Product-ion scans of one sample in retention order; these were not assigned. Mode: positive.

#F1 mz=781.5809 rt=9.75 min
#m/z	intensità
779.453	1000
674.512	96
621.412	102
563.386	109
523.378	102
505.340	110
484.352	107
465.337	95
407.298	113
393.298	161
357.774	85
309.228	86
291.211	132
244.165	107
233.175	221
186.123	84
184.074	225
175.132	409
157.121	156
117.090	245
115.077	155
99.084	84

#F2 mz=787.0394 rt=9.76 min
#m/z	intensità
787.039	1000
784.566	167
784.094	81
784.058	110
738.493	149
737.505	115
621.418	83
563.365	83
447.294	193
389.253	246
360.251	84
313.198	92
302.208	126
291.212	111
273.184	166
244.163	114
215.161	87
186.124	176
184.072	257
157.127	104
117.090	254
115.074	114

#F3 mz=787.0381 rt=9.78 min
#m/z	intensità
787.036	1000
784.573	308
784.062	144
737.497	143
679.464	185
624.566	81
621.420	167
563.371	115
505.335	150
447.290	280
390.258	125
389.255	216
331.205	104
302.204	96
255.150	84
244.166	116
233.173	326
215.142	200
186.122	314
184.070	154
175.133	171
117.089	153

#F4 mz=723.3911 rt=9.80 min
#m/z	intensità
723.390	1000
721.606	14
721.513	22
721.425	13
720.540	26
720.495	22
669.335	21
668.331	73
667.328	164
611.270	61
593.323	16
593.245	17
555.207	18
521.273	32
441.205	14
423.201	17
389.095	17
350.124	16
337.110	16
265.097	12
251.124	18
184.073	13

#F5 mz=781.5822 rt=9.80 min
#m/z	intensità
779.452	1000
737.510	192
621.420	169
563.373	173
523.381	173
505.334	288
465.339	208
447.293	232
425.310	202
407.296	148
389.248	429
386.787	135
291.216	423
273.190	222
233.173	668
215.161	166
215.145	171
186.123	215
184.073	241
175.132	857
157.123	206
117.090	482

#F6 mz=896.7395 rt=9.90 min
#m/z	intensità
896.745	404
894.669	84
894.620	72
893.702	66
893.506	136
893.413	55
835.594	52
579.462	52
545.402	51
541.393	52
415.334	52
295.155	67
293.219	69
284.267	165
283.344	90
283.263	1000
245.227	55
225.160	52
221.155	55
177.112	89
125.137	52
117.089	55

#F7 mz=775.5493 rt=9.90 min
#m/z	intensità
773.558	514
773.473	460
772.528	457
771.611	528
610.314	528
609.324	814
581.337	403
553.267	431
536.256	520
535.264	363
507.257	346
479.191	769
451.198	411
367.060	769
300.225	366
253.141	351
233.173	400
231.157	411
216.132	388
211.129	457
184.072	1000
157.127	437

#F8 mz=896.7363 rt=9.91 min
#m/z	intensità
896.732	513
894.616	119
894.507	113
893.605	107
873.454	74
857.599	80
764.533	87
465.337	84
391.035	74
389.248	87
359.214	70
333.200	97
289.285	72
284.267	295
283.262	1000
271.264	106
233.170	76
227.124	71
201.157	74
195.121	74
133.085	136
99.081	71

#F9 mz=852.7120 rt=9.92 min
#m/z	intensità
852.715	280
849.609	55
849.451	89
679.462	57
672.594	76
652.615	63
567.430	51
430.249	52
301.192	56
296.250	99
293.225	58
284.266	271
283.262	1000
283.207	53
233.180	70
213.106	54
208.896	61
186.125	58
184.076	133
177.166	56
149.130	81
133.086	52

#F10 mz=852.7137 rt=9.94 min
#m/z	intensità
852.708	316
849.689	124
849.588	106
849.465	104
724.481	82
629.967	116
591.427	83
565.416	126
555.870	95
510.403	87
505.346	94
327.315	98
315.286	90
293.206	83
284.269	249
283.264	1000
283.233	103
281.042	92
161.143	91
117.092	135
115.085	128
83.051	99

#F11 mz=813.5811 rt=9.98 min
#m/z	intensità
811.581	396
811.099	422
810.610	255
790.585	267
505.324	526
447.295	284
442.330	227
407.299	303
389.247	455
349.256	246
331.223	289
315.295	250
291.215	507
262.201	365
244.160	242
215.161	371
186.126	397
184.073	302
175.131	1000
159.137	305
157.120	343
117.092	405

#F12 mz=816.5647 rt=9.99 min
#m/z	intensità
816.573	1000
814.653	689
814.568	252
814.087	362
813.639	784
813.568	362
813.071	520
679.453	224
621.408	227
595.276	301
564.377	224
563.382	348
539.218	285
505.337	454
447.285	701
409.079	370
389.251	231
331.731	286
331.230	412
244.166	346
233.174	430
175.131	451

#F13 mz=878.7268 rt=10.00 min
#m/z	intensità
878.729	220
876.721	128
876.583	190
875.616	116
778.586	91
709.346	96
566.477	98
437.235	91
371.257	93
361.233	127
347.210	118
337.098	90
311.293	105
310.282	215
309.278	1000
302.814	92
244.174	94
226.950	88
187.148	106
133.084	93
88.052	141
85.101	91

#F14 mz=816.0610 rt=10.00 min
#m/z	intensità
816.063	1000
814.101	163
813.646	381
813.579	685
813.076	156
737.507	142
679.466	206
621.410	269
564.376	238
563.374	230
505.338	183
447.292	200
389.251	239
291.215	177
273.187	135
244.161	121
233.173	149
215.145	209
186.127	208
175.133	228
157.103	185
117.091	223

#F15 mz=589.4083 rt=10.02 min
#m/z	intensità
589.401	1000
587.452	119
587.398	96
586.475	79
552.444	70
533.362	125
473.324	82
317.182	92
315.154	88
307.183	182
305.148	84
283.262	266
277.228	79
277.186	124
250.247	98
227.163	73
209.146	108
196.135	98
196.099	71
195.099	73
149.061	87
125.103	80

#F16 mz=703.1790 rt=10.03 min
#m/z	intensità
679.454	467
621.418	562
563.380	748
505.334	348
447.292	307
445.120	346
429.088	314
389.251	461
380.244	314
371.099	586
355.070	637
349.259	274
313.197	280
299.062	314
291.216	397
273.186	288
233.172	912
223.063	424
184.072	417
175.133	1000
157.122	503
117.090	995

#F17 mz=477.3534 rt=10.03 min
#m/z	intensità
477.350	1000
475.327	165
442.391	64
438.350	75
437.351	81
435.324	59
397.303	63
251.052	59
231.176	69
219.102	66
202.160	64
194.154	64
184.880	59
177.091	74
173.091	86
171.140	72
171.114	74
161.132	81
134.062	80
111.113	71
111.042	136
83.088	66

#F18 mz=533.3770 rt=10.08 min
#m/z	intensità
533.381	1000
531.381	103
516.440	40
465.362	43
427.308	34
394.201	47
297.253	35
275.127	51
249.151	34
249.114	49
235.130	34
211.167	37
193.124	39
175.142	73
169.045	45
162.140	51
160.003	37
122.035	48
113.057	58
107.090	46
95.085	35
81.069	54

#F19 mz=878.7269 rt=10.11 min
#m/z	intensità
878.733	214
876.687	54
810.579	70
808.580	64
598.483	59
565.411	54
555.407	60
470.370	155
469.362	406
453.357	60
452.358	261
451.354	1000
451.317	70
365.341	67
311.294	299
310.283	153
309.277	780
291.261	72
291.228	110
291.154	54
265.222	55
153.123	63

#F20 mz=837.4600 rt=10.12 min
#m/z	intensità
837.459	1000
835.707	20
835.607	16
835.479	114
834.694	32
833.584	16
782.398	32
781.388	26
621.424	15
583.400	17
538.266	26
505.343	24
447.285	17
311.295	24
310.289	26
309.277	110
279.082	22
233.188	20
175.130	46
117.089	21
115.072	23
99.081	29

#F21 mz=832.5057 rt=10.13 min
#m/z	intensità
830.562	142
829.643	137
640.337	164
639.336	685
583.267	170
549.421	160
538.273	161
537.265	1000
482.212	197
453.134	157
436.206	178
435.205	155
425.071	135
423.096	124
398.083	104
379.133	106
336.154	126
325.088	107
310.281	305
309.279	455
279.079	131
117.091	145

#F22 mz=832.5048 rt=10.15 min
#m/z	intensità
830.695	155
830.598	151
829.610	150
829.544	170
640.340	236
639.340	727
612.348	122
611.329	190
538.276	475
537.270	825
481.208	397
453.134	155
436.206	149
435.207	255
425.142	159
425.076	132
351.068	259
321.030	140
310.286	142
309.276	1000
184.074	289
117.091	122

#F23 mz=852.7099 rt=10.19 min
#m/z	intensità
852.713	322
849.727	43
849.676	40
849.589	60
849.495	45
848.626	33
793.469	33
415.335	36
395.398	33
330.248	34
297.238	33
293.214	44
284.267	324
283.305	35
283.261	1000
282.148	32
233.171	38
199.130	43
183.211	38
175.144	40
139.113	31
111.114	34

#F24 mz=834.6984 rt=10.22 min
#m/z	intensità
834.698	389
832.598	151
831.675	140
831.563	228
640.348	122
639.341	213
537.274	144
509.258	132
477.374	135
435.196	137
389.254	155
378.251	130
351.068	131
315.286	127
311.294	653
310.281	418
309.278	1000
296.211	119
278.224	128
189.133	180
157.119	261
117.091	174

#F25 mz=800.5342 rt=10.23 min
#m/z	intensità
800.531	1000
798.589	271
798.067	284
797.643	211
797.571	200
796.623	125
737.510	121
621.420	134
618.593	228
600.565	177
505.327	140
411.087	188
365.145	102
359.206	130
356.032	160
355.024	136
279.177	110
261.165	122
244.167	130
229.142	130
200.119	235
175.134	100

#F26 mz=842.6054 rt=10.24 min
#m/z	intensità
842.607	826
840.667	598
840.556	216
839.655	1000
839.471	240
838.467	260
795.540	187
738.516	263
737.497	227
621.416	243
505.335	489
445.277	272
389.244	302
244.164	302
233.177	866
227.127	192
215.141	519
175.129	415
159.140	224
157.121	403
117.091	519
115.078	209

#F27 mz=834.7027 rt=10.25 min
#m/z	intensità
834.692	336
832.597	82
831.689	94
795.540	61
735.394	70
550.431	63
537.261	95
435.202	68
353.297	78
323.085	64
311.296	193
310.273	203
309.276	1000
296.900	60
291.218	83
283.265	82
233.182	137
177.110	61
175.132	146
117.091	120
105.074	61
99.080	76

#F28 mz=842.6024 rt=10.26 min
#m/z	intensità
842.597	833
840.655	710
840.563	513
839.662	555
839.571	414
795.533	381
737.512	285
679.454	440
621.418	300
505.332	457
499.370	299
483.339	311
447.288	415
389.251	347
331.223	527
291.218	598
233.174	517
215.153	283
186.122	589
175.133	1000
157.122	708
117.090	733

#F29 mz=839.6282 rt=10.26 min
#m/z	intensità
837.615	289
837.556	475
837.462	962
835.693	292
621.417	357
563.375	293
483.347	250
447.291	284
442.327	270
415.815	233
349.254	290
302.213	319
291.213	498
273.185	263
270.708	277
233.175	717
215.141	248
186.130	370
175.133	975
157.119	536
137.108	272
117.090	1000

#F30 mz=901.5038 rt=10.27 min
#m/z	intensità
901.503	1000
899.688	104
899.614	91
898.725	35
898.683	48
898.605	37
897.738	70
897.692	73
845.448	40
779.550	30
636.341	39
587.460	36
559.389	29
518.385	41
501.182	38
483.206	28
447.293	30
425.194	28
302.263	28
284.271	68
283.263	49
181.131	29

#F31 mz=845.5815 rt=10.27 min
#m/z	intensità
845.586	1000
843.610	424
843.559	208
843.110	191
842.672	184
842.598	463
842.104	595
679.453	260
621.414	177
563.364	173
505.335	358
447.292	321
389.251	246
302.209	498
273.176	177
264.180	171
244.163	199
186.123	251
175.130	348
157.121	462
117.090	321
99.082	174

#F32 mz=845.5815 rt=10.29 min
#m/z	intensità
845.578	1000
843.590	355
843.103	520
842.596	506
842.100	461
737.498	340
680.460	237
679.455	389
621.423	223
563.372	299
505.336	452
447.292	312
389.253	301
331.231	184
302.210	237
291.213	171
273.184	186
244.164	223
215.141	340
186.123	324
175.131	240
117.089	317

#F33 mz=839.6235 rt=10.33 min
#m/z	intensità
839.625	426
621.417	236
505.331	224
465.343	232
447.295	294
407.301	229
389.250	230
349.256	255
331.227	349
291.214	514
273.186	335
244.166	190
233.174	1000
215.145	479
206.138	218
186.124	531
175.133	946
159.139	229
157.123	438
117.091	816
115.076	260
99.080	189

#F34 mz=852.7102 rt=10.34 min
#m/z	intensità
852.715	287
850.694	60
849.708	56
849.625	50
849.516	47
753.501	49
505.334	39
355.071	41
354.302	36
335.229	34
315.285	48
309.274	53
284.264	268
283.307	50
283.261	1000
283.178	41
227.165	68
226.944	55
199.140	35
178.122	34
177.112	145
133.087	59

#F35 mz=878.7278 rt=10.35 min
#m/z	intensità
878.728	261
875.703	68
875.586	57
846.096	59
845.610	50
845.099	102
844.634	44
844.573	217
808.585	107
679.499	46
505.338	48
483.414	47
441.358	78
335.287	48
331.204	53
311.287	128
310.282	160
309.276	1000
276.241	47
216.920	50
196.077	43
181.067	47

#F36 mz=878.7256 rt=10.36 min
#m/z	intensità
878.728	329
877.065	43
875.641	57
845.574	44
845.108	114
844.575	114
809.611	43
737.510	61
679.484	44
401.268	56
397.327	47
392.216	46
311.294	101
310.283	123
309.277	1000
280.190	42
217.115	46
216.924	56
175.115	43
147.117	44
134.088	45
99.133	59

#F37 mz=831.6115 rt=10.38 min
#m/z	intensità
829.635	1000
829.560	315
828.682	360
828.589	275
827.595	309
737.502	237
679.449	260
519.401	415
517.383	235
505.325	317
349.257	263
331.232	236
309.277	421
291.216	688
251.184	236
233.171	479
231.157	237
192.154	231
175.132	871
157.120	508
117.090	380
115.075	660

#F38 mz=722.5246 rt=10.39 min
#m/z	intensità
720.638	744
720.536	750
719.487	238
703.601	172
679.453	172
563.372	188
505.331	150
503.317	153
447.297	205
438.284	249
409.313	243
371.239	146
361.275	156
349.260	160
335.920	149
331.205	149
283.294	160
283.262	1000
233.174	349
175.131	761
157.121	280
117.091	510

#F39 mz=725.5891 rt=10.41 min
#m/z	intensità
725.586	1000
723.575	78
723.541	74
723.485	159
722.633	85
722.556	141
707.523	73
679.460	107
621.424	89
506.344	74
496.820	70
447.298	71
411.358	88
364.259	79
313.192	72
291.219	116
284.265	80
233.175	167
226.955	117
175.131	149
117.089	93
115.082	106

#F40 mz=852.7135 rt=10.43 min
#m/z	intensità
852.706	261
850.701	61
849.704	47
808.005	34
373.100	34
367.295	38
349.259	43
327.285	44
291.213	60
285.262	37
284.267	205
283.263	1000
243.096	35
233.168	37
227.241	45
201.109	40
184.071	55
183.211	52
177.114	53
147.076	35
133.090	52
125.095	44

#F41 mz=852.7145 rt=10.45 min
#m/z	intensità
852.710	250
850.692	30
850.611	51
849.705	83
849.640	32
807.992	34
733.561	28
567.445	31
337.256	28
327.286	41
316.288	27
292.224	32
284.265	206
283.352	38
283.263	1000
277.218	42
272.266	58
271.264	29
233.176	32
177.109	63
133.081	39
109.101	37

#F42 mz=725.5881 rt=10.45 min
#m/z	intensità
725.594	1000
723.585	152
680.456	101
621.424	97
564.391	72
563.371	69
525.344	70
505.346	116
496.831	95
467.304	89
448.284	75
445.277	90
409.768	86
409.268	88
379.238	76
376.326	69
361.277	115
332.215	72
233.171	86
184.073	120
175.129	94
117.094	117

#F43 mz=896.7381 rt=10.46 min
#m/z	intensità
896.742	375
894.777	52
894.531	76
893.536	103
681.531	63
583.560	56
505.338	69
457.369	48
428.236	49
417.335	48
358.203	53
338.157	48
315.290	48
289.240	52
284.322	65
284.263	258
283.259	1000
277.174	58
177.126	48
177.112	49
117.090	75
114.067	63

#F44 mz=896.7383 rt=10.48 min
#m/z	intensità
896.737	432
894.647	87
894.518	64
893.742	101
893.555	76
892.552	60
837.648	75
829.551	65
761.620	64
670.966	69
669.502	79
632.924	63
577.323	72
499.312	65
415.346	87
379.234	79
284.267	223
283.262	1000
233.164	63
175.136	91
157.121	85
138.101	63

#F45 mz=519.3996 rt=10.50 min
#m/z	intensità
519.402	376
517.370	126
461.347	65
391.243	80
385.169	80
293.212	58
236.133	110
235.184	118
235.167	97
235.128	1000
234.115	54
233.110	217
217.198	85
217.118	78
189.098	65

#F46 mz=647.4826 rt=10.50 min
#m/z	intensità
647.483	1000
645.463	574
392.253	99
363.207	123
361.197	179
355.277	103
339.324	80
337.108	370
335.219	106
334.210	86
333.164	144
329.303	94
325.399	83
297.287	138
284.257	85
283.262	138
265.147	110
191.104	91
179.145	84
166.129	97
139.030	97
133.082	92

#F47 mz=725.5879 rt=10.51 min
#m/z	intensità
725.587	1000
723.568	185
723.485	132
722.573	120
680.453	112
679.448	83
563.377	81
524.342	90
506.334	73
505.329	182
467.802	80
448.296	76
447.294	177
411.360	82
387.232	80
255.158	69
244.164	84
199.173	113
175.133	222
157.126	124
157.104	85
117.087	95

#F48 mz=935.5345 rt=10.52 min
#m/z	intensità
935.535	1000
933.759	65
933.674	59
933.641	45
932.746	39
656.310	46
650.475	42
625.489	37
525.337	53
525.158	185
524.363	38
496.313	39
469.093	90
467.079	54
413.026	113
342.261	41
304.124	38
275.204	37
267.158	38
177.114	40
125.094	40
101.096	42

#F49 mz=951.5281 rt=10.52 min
#m/z	intensità
951.526	1000
949.734	120
949.655	132
949.537	108
948.776	106
948.719	94
948.590	51
947.777	50
947.720	85
651.362	58
595.300	48
513.136	52
493.374	53
493.134	52
424.374	59
319.083	55
215.158	52
163.110	46
131.091	46
129.054	64
117.090	51
99.023	56

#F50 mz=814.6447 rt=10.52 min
#m/z	intensità
814.643	1000
812.679	101
812.609	115
812.557	98
811.612	117
810.607	117
742.444	69
678.600	103
545.354	71
447.286	69
439.351	82
284.242	79
283.262	260
279.215	69
269.078	73
184.075	75
173.120	102
145.085	76
117.096	69
111.118	73
101.058	81
87.039	68

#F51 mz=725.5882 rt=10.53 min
#m/z	intensità
725.589	1000
723.581	78
723.523	98
723.474	111
722.593	63
722.553	73
679.463	163
564.379	58
563.358	93
505.328	80
496.826	81
468.304	62
447.282	111
441.966	62
429.293	72
397.388	81
379.234	63
284.256	78
247.156	58
233.173	146
186.126	195
175.132	169

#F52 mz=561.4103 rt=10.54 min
#m/z	intensità
561.407	1000
559.517	395
559.416	185
531.385	71
408.766	98
389.306	69
377.219	101
337.099	71
305.169	123
303.192	182
281.227	97
277.131	97
275.161	229
275.130	79
255.235	177
237.216	69
195.101	85
148.933	70
147.043	127
133.095	76
97.075	70
90.975	69

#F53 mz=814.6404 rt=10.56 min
#m/z	intensità
814.638	1000
812.618	98
811.663	194
811.596	278
811.536	149
749.510	84
747.534	96
645.463	88
642.466	80
603.463	120
500.380	158
309.291	106
293.208	79
285.275	96
284.269	108
259.158	81
233.174	108
192.160	91
184.075	95
141.101	80
117.088	89
109.097	95

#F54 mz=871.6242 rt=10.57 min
#m/z	intensità
871.635	615
869.623	278
869.148	620
795.539	341
737.494	361
616.456	263
563.367	453
505.331	594
447.294	589
389.259	284
291.218	428
273.188	450
262.197	294
233.174	890
215.159	444
215.146	452
186.122	409
175.131	1000
157.118	401
117.091	701
115.075	263
99.080	251

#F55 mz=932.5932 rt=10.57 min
#m/z	intensità
842.489	96
841.485	245
711.358	256
655.291	333
635.261	94
599.235	137
581.223	350
526.157	246
525.158	757
523.142	277
470.100	215
469.096	622
468.088	79
467.087	135
451.088	173
414.037	148
413.034	1000
411.017	277
396.026	265
395.024	793
393.003	197
169.121	102

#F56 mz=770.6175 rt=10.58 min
#m/z	intensità
770.619	1000
768.598	85
768.518	98
767.559	119
767.016	123
766.664	76
701.504	68
489.300	57
488.308	62
465.308	65
411.361	81
339.276	79
335.222	97
293.208	84
285.266	75
284.266	96
283.262	170
233.178	57
199.173	134
178.115	64
99.079	61
95.084	105

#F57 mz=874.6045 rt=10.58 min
#m/z	intensità
874.596	1000
872.607	346
872.127	813
871.632	834
871.129	693
738.498	282
737.499	355
679.460	554
621.416	295
563.377	297
505.872	257
505.321	419
447.296	423
389.248	369
309.279	417
302.208	279
244.162	282
233.172	308
186.126	521
175.132	719
157.120	440
117.091	527

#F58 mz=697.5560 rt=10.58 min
#m/z	intensità
697.554	1000
695.551	275
695.492	223
694.512	125
637.510	86
630.554	122
629.445	92
532.348	90
488.305	93
417.224	234
413.262	106
387.257	94
308.236	82
275.197	85
267.153	119
262.250	83
243.183	86
227.152	95
203.105	82
121.102	86
117.067	83
95.086	86

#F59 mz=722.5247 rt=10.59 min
#m/z	intensità
720.636	530
719.513	160
680.472	136
679.456	211
621.415	397
505.339	237
496.327	145
467.307	169
447.297	161
438.281	144
409.269	131
389.249	181
349.257	169
291.212	230
284.268	181
283.262	1000
233.176	228
215.162	137
186.120	160
175.130	376
157.122	333
117.092	309

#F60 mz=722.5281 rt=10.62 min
#m/z	intensità
720.631	405
679.457	194
621.407	185
563.372	194
545.360	108
525.351	145
505.336	263
447.297	142
389.256	149
349.257	172
302.207	142
291.218	329
284.269	293
283.262	1000
233.174	457
215.161	256
197.114	113
175.130	614
157.124	207
117.089	299
115.078	137
99.080	126

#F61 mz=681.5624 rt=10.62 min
#m/z	intensità
681.563	1000
679.594	115
679.525	122
679.484	148
678.590	116
399.220	122
378.247	61
373.232	61
369.239	76
366.141	224
365.135	424
345.202	77
341.201	105
337.101	267
323.254	74
200.174	68
199.171	156
199.136	64
184.074	308
161.118	59
126.099	52
95.088	62

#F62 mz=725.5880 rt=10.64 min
#m/z	intensità
725.590	1000
723.575	62
679.463	266
621.424	135
563.378	148
525.363	68
505.336	148
503.317	67
496.816	94
467.310	68
447.292	197
438.285	89
409.766	107
409.265	71
389.253	153
285.269	102
284.272	77
283.267	60
233.172	90
175.132	150
157.121	79
117.089	162

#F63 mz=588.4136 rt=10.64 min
#m/z	intensità
586.418	341
585.413	747
505.329	481
487.324	270
467.810	290
448.293	315
447.291	676
389.253	687
380.247	319
372.230	266
352.721	257
329.187	262
317.173	707
307.187	492
301.136	1000
275.157	308
233.177	406
157.119	328
143.108	308
117.089	778
111.079	257
99.080	295

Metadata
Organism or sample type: Homo sapiens
Acquired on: maXis
Study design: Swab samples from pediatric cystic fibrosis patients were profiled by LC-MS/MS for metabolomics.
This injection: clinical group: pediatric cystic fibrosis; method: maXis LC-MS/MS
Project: Pediatric CF samples
Tags: Cystic fibrosis, pediatric
Repository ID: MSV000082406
